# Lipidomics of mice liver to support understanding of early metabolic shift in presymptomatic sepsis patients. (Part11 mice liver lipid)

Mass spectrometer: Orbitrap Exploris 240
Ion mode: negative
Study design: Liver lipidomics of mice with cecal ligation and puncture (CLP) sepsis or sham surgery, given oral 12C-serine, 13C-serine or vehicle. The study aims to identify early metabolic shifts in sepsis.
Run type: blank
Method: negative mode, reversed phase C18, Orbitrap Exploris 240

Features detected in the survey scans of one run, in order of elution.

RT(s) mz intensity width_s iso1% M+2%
37 656.807 3.1e4 7 - -
37 690.844 2.7e4 5 - -
37 836.779 3.4e4 13 - -
37 203.868 2.6e4 22 - -
38 427.859 3.0e4 11 - -
39 214.783 5.3e4 34 - -
39 299.026 3.8e4 3 - -
39 544.839 2.7e4 64 - -
39 436.817 2.6e4 23 - -
40 712.776 4.5e4 18 - -
40 571.851 2.5e4 15 - -
41 650.792 2.8e4 9 - -
41 644.789 5.7e4 33 - -
42 461.019 2.7e4 3 - -
43 362.935 4.6e4 9 - -
43 253.773 3.5e4 12 - -
43 403.945 3.5e4 3 - -
43 440.909 2.6e4 9 - -
44 255.770 5.4e4 14 - -
44 243.160 3.7e4 3 - -
44 236.759 3.2e4 15 - -
44 503.863 2.9e4 10 - -
44 464.854 2.6e4 11 - -
45 257.768 4.0e4 17 - -
45 566.775 2.6e4 28 - -
47 418.040 5.3e4 3 - -
47 622.791 3.7e4 50 - -
47 836.719 2.9e4 12 - -
47 477.965 2.8e4 3 - -
48 505.046 3.5e4 3 - -
48 593.123 2.9e4 11 - -
49 238.871 3.4e4 28 - -
50 300.842 2.6e4 16 - -
51 309.174 4.2e4 3 - -
51 461.001 3.7e4 3 - -
51 306.909 3.0e4 41 - -
51 276.779 2.5e4 4 - -
51 272.959 3.1e4 44 - -
51 334.915 3.1e4 16 - -
51 592.776 3.1e4 22 - -
